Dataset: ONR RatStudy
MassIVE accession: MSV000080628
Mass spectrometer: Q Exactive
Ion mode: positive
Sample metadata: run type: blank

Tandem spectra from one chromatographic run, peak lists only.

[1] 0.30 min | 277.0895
(90.977 3)
(147.926 3)
(183.914 4)
(212.946 3)
(213.923 46)
(231.933 12)
(234.952 4)
(235.170 40)
(236.173 6)
(236.919 4)
(236.941 4)
(253.300 3)
(254.910 5)
(277.089 100)

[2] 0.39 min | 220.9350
(90.977 100)
(109.101 9)
(111.080 11)
(119.049 14)
(137.096 4)
(153.091 9)
(161.096 9)
(163.039 7)
(175.148 4)
(178.122 17)
(193.159 15)
(196.940 5)

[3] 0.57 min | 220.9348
(84.960 5)
(90.977 100)
(109.101 8)
(111.080 11)
(119.049 18)
(137.096 13)
(161.096 10)
(163.040 8)
(174.985 8)
(175.148 8)
(178.123 23)
(193.159 14)
(196.941 9)

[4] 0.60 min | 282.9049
(82.064 12)
(84.960 18)
(89.060 58)
(133.086 15)
(155.969 12)
(164.919 13)
(210.055 21)
(238.087 100)
(239.089 20)
(239.149 24)
(260.934 21)

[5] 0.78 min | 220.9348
(90.977 100)
(91.054 4)
(111.081 9)
(119.049 20)
(121.065 8)
(161.096 5)
(163.039 9)
(165.091 5)
(174.986 10)
(175.148 10)
(178.123 21)
(193.159 15)
(196.940 4)
(198.979 5)

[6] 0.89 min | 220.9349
(90.977 100)
(111.081 10)
(119.050 12)
(174.985 9)
(178.123 14)
(186.090 7)
(193.159 10)
(196.940 4)

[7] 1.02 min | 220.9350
(90.977 100)
(109.101 4)
(111.080 5)
(119.049 14)
(165.091 5)
(174.985 12)
(175.148 4)
(178.123 13)
(193.158 5)
(198.001 10)

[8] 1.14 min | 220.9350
(90.977 100)
(111.080 5)
(119.049 9)
(119.085 5)
(135.045 4)
(161.096 4)
(174.985 10)
(178.123 11)

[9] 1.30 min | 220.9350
(87.044 39)
(90.977 100)
(109.102 4)
(111.969 4)
(119.049 13)
(174.986 11)
(178.095 5)
(178.123 12)
(185.082 11)
(186.090 18)
(197.012 24)
(215.022 4)

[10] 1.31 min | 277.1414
(84.960 5)
(90.977 6)
(155.105 3)
(157.050 6)
(169.933 4)
(183.912 3)
(195.044 4)
(211.978 11)
(213.923 38)
(230.957 4)
(231.934 4)
(235.169 29)
(236.172 4)
(277.141 100)

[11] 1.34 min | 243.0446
(179.001 20)
(197.012 100)
(198.016 9)
(215.023 33)
(220.028 7)

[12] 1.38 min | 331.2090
(91.059 1)
(98.984 5)
(149.060 12)
(183.085 1)
(220.934 1)
(308.956 2)
(326.971 2)
(331.209 100)

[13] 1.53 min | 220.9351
(87.044 4)
(90.977 100)
(119.049 5)
(178.122 10)

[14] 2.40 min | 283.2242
(83.086 4)
(85.101 10)
(97.101 4)
(242.284 100)
(243.288 19)
(283.224 16)

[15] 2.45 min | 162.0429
(89.060 4)
(90.977 16)
(105.034 26)
(113.964 4)
(116.071 8)
(121.016 78)
(121.076 7)
(122.071 15)
(122.084 4)
(123.079 8)
(139.027 86)
(145.065 8)
(162.043 100)

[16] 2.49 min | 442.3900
(80.948 6)
(90.977 100)
(158.964 33)
(162.997 4)
(170.030 6)
(226.952 6)
(256.227 14)
(302.232 6)
(370.367 18)
(442.389 95)

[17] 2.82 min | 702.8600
(90.977 36)
(158.964 43)
(226.952 100)
(294.938 7)
(362.927 26)
(430.915 6)

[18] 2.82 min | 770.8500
(90.977 36)
(158.964 49)
(216.923 5)
(226.952 100)
(362.927 24)
(430.914 12)

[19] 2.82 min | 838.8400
(90.977 31)
(158.964 43)
(226.952 100)
(227.955 5)
(294.938 5)
(362.926 26)
(430.914 18)

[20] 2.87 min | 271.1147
(80.948 20)
(82.945 5)
(124.087 19)
(135.002 4)
(148.087 21)
(149.070 7)
(184.888 11)
(189.113 5)
(195.138 6)
(213.114 5)
(230.140 83)
(231.123 31)
(254.248 5)
(271.115 100)

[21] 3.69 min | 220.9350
(90.977 100)
(111.081 4)
(111.969 4)
(119.049 14)
(139.963 8)
(157.974 8)
(163.039 8)
(174.985 16)
(178.123 15)
(193.159 4)
(198.001 8)

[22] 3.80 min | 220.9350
(90.977 100)
(91.054 4)
(109.101 5)
(111.081 9)
(119.049 17)
(161.096 4)
(163.039 8)
(174.985 12)
(175.148 4)
(178.123 20)
(193.159 11)
(196.940 5)
(198.001 5)

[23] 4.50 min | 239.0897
(89.060 20)
(90.977 7)
(105.033 22)
(107.967 6)
(133.086 5)
(144.173 3)
(163.076 20)
(239.089 100)

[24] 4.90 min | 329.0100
(90.977 19)
(98.984 100)
(165.114 9)
(174.992 11)
(207.124 10)
(220.935 14)

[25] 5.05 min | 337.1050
(80.948 18)
(90.977 11)
(296.151 5)
(325.292 2)
(337.105 100)

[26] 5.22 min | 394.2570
(80.948 5)
(90.977 8)
(139.111 4)
(149.024 5)
(152.073 4)
(162.998 4)
(242.067 4)
(279.925 4)
(304.261 54)
(305.265 7)
(394.256 100)

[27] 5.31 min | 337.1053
(80.948 46)
(82.945 8)
(90.977 54)
(105.093 5)
(132.987 8)
(133.983 7)
(153.138 7)
(158.964 8)
(168.175 6)
(296.150 44)
(328.194 6)
(337.105 100)

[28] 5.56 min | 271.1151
(90.977 10)
(124.087 6)
(133.983 13)
(135.003 24)
(148.087 12)
(162.998 15)
(184.889 61)
(189.114 5)
(195.138 14)
(213.114 11)
(230.140 53)
(231.087 5)
(231.124 24)
(271.115 100)

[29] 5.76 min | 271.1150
(90.976 3)
(124.087 7)
(133.982 9)
(135.003 18)
(148.086 14)
(149.071 10)
(162.999 15)
(184.889 51)
(189.113 3)
(225.110 3)
(230.089 6)
(230.140 69)
(231.125 25)
(271.115 100)

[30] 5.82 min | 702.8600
(90.977 36)
(158.964 52)
(226.952 100)
(294.939 5)
(362.926 19)
(430.915 6)

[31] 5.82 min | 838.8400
(90.977 36)
(158.964 43)
(216.923 5)
(226.952 100)
(362.927 22)
(430.915 23)

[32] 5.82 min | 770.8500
(90.977 33)
(158.964 46)
(226.952 100)
(294.938 5)
(362.927 21)
(430.914 12)

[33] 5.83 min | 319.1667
(80.948 1)
(82.945 1)
(90.977 6)
(92.040 1)
(109.896 1)
(182.894 4)
(184.889 13)
(237.114 1)
(238.109 1)
(249.915 1)
(252.876 1)
(278.139 1)
(319.167 100)

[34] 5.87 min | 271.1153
(80.948 11)
(82.945 4)
(124.087 16)
(135.003 9)
(148.087 16)
(149.071 7)
(184.889 15)
(189.113 9)
(213.113 4)
(230.140 62)
(231.123 27)
(254.138 8)
(254.247 13)
(271.115 100)

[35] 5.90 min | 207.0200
(80.948 6)
(83.061 7)
(84.960 11)
(115.964 100)
(124.087 9)
(133.975 27)
(148.087 12)
(149.071 5)
(156.991 5)
(165.114 36)
(165.991 9)
(166.098 13)
(184.002 14)
(190.097 5)

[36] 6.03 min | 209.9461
(84.960 16)
(95.086 4)
(105.034 7)
(117.960 46)
(119.957 7)
(128.951 15)
(135.970 11)
(146.961 9)
(149.060 10)
(150.066 100)
(151.011 6)
(151.069 8)
(152.007 14)
(168.077 68)

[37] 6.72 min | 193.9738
(82.933 12)
(89.060 38)
(111.969 10)
(118.954 10)
(133.086 14)
(135.044 45)
(141.970 43)
(142.978 35)
(149.059 10)
(153.028 9)
(156.957 12)
(163.076 11)
(170.973 100)
(171.038 12)

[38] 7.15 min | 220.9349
(90.977 100)
(119.049 14)
(174.986 12)
(178.123 20)

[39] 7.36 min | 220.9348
(90.977 100)
(119.049 14)
(174.985 13)

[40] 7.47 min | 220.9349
(87.044 7)
(90.977 100)
(119.049 11)
(174.985 12)
(178.123 17)
(198.002 7)

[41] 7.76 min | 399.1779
(85.101 8)
(111.044 11)
(129.055 11)
(147.065 8)
(160.003 7)
(194.935 11)
(262.923 13)
(325.010 7)
(399.178 100)

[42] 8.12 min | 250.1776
(84.960 8)
(118.078 7)
(120.057 8)
(124.087 8)
(150.067 8)
(152.047 25)
(161.096 55)
(162.043 18)
(162.100 9)
(205.122 9)
(208.944 6)
(226.953 6)
(233.116 6)
(250.178 100)

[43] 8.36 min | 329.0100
(90.977 15)
(98.984 100)
(174.993 13)
(176.989 6)
(207.124 6)
(220.934 9)

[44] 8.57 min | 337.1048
(80.948 31)
(90.977 9)
(149.070 8)
(232.928 6)
(259.750 5)
(280.177 5)
(296.152 12)
(314.806 5)
(337.105 100)

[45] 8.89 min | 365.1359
(80.948 8)
(82.945 5)
(89.060 5)
(90.977 24)
(149.024 7)
(196.123 3)
(239.244 3)
(320.967 4)
(365.136 100)

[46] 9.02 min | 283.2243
(80.948 5)
(85.101 8)
(242.284 100)
(243.288 22)
(283.224 26)

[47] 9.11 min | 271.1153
(80.948 6)
(124.087 15)
(133.983 21)
(135.003 37)
(148.087 14)
(149.071 4)
(162.998 8)
(184.890 5)
(189.113 5)
(195.138 8)
(230.140 67)
(231.124 27)
(255.159 4)
(271.115 100)

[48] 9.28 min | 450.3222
(80.948 26)
(82.096 5)
(82.101 6)
(85.110 5)
(89.060 23)
(90.977 40)
(128.953 12)
(162.999 10)
(184.889 30)
(195.123 12)
(360.324 38)
(361.326 22)
(450.320 100)

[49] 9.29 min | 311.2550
(90.977 34)
(95.085 4)
(107.967 28)
(148.088 4)
(158.964 7)
(164.931 5)
(184.889 71)
(185.889 5)
(242.848 14)
(254.870 6)
(270.280 5)
(278.851 3)
(311.256 100)

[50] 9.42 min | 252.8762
(152.007 13)
(184.889 100)
(185.889 15)
(195.013 8)

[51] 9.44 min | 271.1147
(90.977 4)
(124.087 8)
(133.982 11)
(135.003 19)
(148.087 10)
(158.154 23)
(159.156 3)
(162.997 11)
(184.889 56)
(195.138 4)
(225.109 3)
(230.140 47)
(231.124 14)
(271.115 100)

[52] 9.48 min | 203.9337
(90.977 16)
(113.964 67)
(121.016 10)
(131.974 26)
(139.027 20)
(149.024 11)
(154.990 12)
(162.043 95)
(162.103 12)
(162.907 100)
(162.998 14)
(163.098 18)
(163.908 10)
(187.098 10)

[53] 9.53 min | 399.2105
(80.948 6)
(83.086 6)
(90.977 13)
(98.985 3)
(101.096 7)
(156.139 3)
(162.997 26)
(184.889 34)
(199.073 27)
(243.072 3)
(284.816 11)
(285.816 4)
(299.161 17)
(399.212 100)

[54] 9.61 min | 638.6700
(101.071 14)
(117.091 7)
(309.326 36)
(310.310 100)
(311.316 15)
(327.337 30)
(593.598 22)
(594.605 13)

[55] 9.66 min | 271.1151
(85.102 3)
(148.087 7)
(162.998 4)
(172.087 4)
(184.889 6)
(189.113 4)
(190.098 4)
(195.138 5)
(230.141 37)
(231.124 12)
(271.115 100)

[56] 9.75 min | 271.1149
(90.977 3)
(124.087 3)
(135.003 9)
(148.087 11)
(149.071 7)
(162.998 7)
(184.889 33)
(189.113 6)
(225.110 6)
(230.090 7)
(230.140 47)
(231.085 6)
(231.124 17)
(271.115 100)

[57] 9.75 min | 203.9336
(90.977 14)
(113.964 29)
(121.016 10)
(122.071 9)
(131.974 10)
(139.027 15)
(162.043 100)
(162.103 19)
(162.907 77)
(162.998 12)
(163.098 28)
(163.907 11)
(164.081 9)
(187.099 14)

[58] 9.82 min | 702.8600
(90.977 37)
(158.964 45)
(226.952 100)
(294.939 6)
(362.927 20)
(430.914 7)

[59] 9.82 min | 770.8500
(90.977 39)
(158.964 50)
(226.952 100)
(294.938 5)
(362.927 25)
(430.914 13)

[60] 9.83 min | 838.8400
(90.977 28)
(158.964 44)
(226.952 100)
(362.927 24)
(430.914 19)

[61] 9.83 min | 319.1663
(82.945 1)
(90.977 2)
(182.895 4)
(184.889 15)
(213.114 1)
(237.114 1)
(252.876 2)
(278.138 1)
(319.166 100)

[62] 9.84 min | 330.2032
(83.061 5)
(98.984 5)
(124.087 66)
(125.090 5)
(148.087 12)
(165.114 69)
(166.098 18)
(184.889 6)
(207.124 100)
(208.127 11)
(230.140 5)
(266.874 8)

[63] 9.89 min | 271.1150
(80.948 14)
(90.977 9)
(115.964 4)
(124.087 20)
(148.087 19)
(149.071 8)
(184.888 14)
(189.113 12)
(195.137 4)
(213.113 5)
(230.140 71)
(231.124 28)
(254.247 11)
(271.115 100)

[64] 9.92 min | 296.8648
(80.948 100)
(82.945 8)
(90.977 48)
(107.061 5)
(107.967 9)
(161.970 6)
(233.900 49)
(249.887 6)
(254.139 11)
(255.125 7)

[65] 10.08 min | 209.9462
(84.960 41)
(85.963 8)
(102.970 8)
(105.034 9)
(117.960 34)
(128.951 15)
(135.970 8)
(143.997 9)
(146.962 9)
(149.060 11)
(150.066 100)
(151.070 8)
(152.007 18)
(168.077 53)

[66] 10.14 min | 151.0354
(78.999 10)
(79.018 12)
(87.004 29)
(88.004 100)
(88.023 24)
(97.010 29)
(100.014 6)
(100.024 10)
(111.020 26)
(113.964 16)
(115.964 27)
(128.019 23)
(133.975 14)
(138.980 11)

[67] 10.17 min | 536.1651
(91.057 12)
(149.045 7)
(167.055 27)
(232.928 20)
(281.051 13)
(299.061 100)
(300.062 21)
(344.977 16)
(359.031 4)
(415.039 6)

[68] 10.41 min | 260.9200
(84.960 39)
(90.977 82)
(154.942 14)
(172.954 28)
(181.919 5)
(190.952 5)
(195.956 5)
(195.970 12)
(219.899 12)
(220.935 5)
(236.922 19)
(237.909 100)
(254.932 5)
(255.919 15)

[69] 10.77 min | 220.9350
(90.977 100)
(119.049 12)
(174.985 14)
(178.123 13)
(193.159 4)
(198.001 7)

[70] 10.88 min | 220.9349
(90.977 100)
(91.055 7)
(111.081 7)
(119.049 14)
(137.096 4)
(174.985 8)
(178.123 21)
(193.159 9)
(196.940 8)

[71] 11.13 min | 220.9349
(90.977 100)
(111.080 6)
(119.049 17)
(174.985 8)
(178.123 19)
(193.159 9)
(196.940 10)

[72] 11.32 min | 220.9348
(90.977 100)
(111.081 8)
(119.049 14)
(137.096 8)
(165.091 4)
(178.123 20)
(193.159 10)
(196.940 9)

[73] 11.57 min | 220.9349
(90.977 100)
(109.101 7)
(111.081 9)
(119.049 16)
(135.044 5)
(153.092 8)
(163.039 5)
(174.985 9)
(178.123 22)
(193.159 11)
(196.940 4)

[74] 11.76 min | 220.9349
(90.977 100)
(111.081 9)
(119.049 17)
(135.044 4)
(137.096 5)
(161.096 7)
(163.039 7)
(174.985 10)
(178.123 20)
(193.158 8)
(196.940 11)

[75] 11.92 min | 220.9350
(90.977 100)
(111.081 8)
(119.049 21)
(137.097 5)
(161.096 4)
(163.039 10)
(175.148 9)
(178.123 25)
(193.159 12)
(196.941 6)
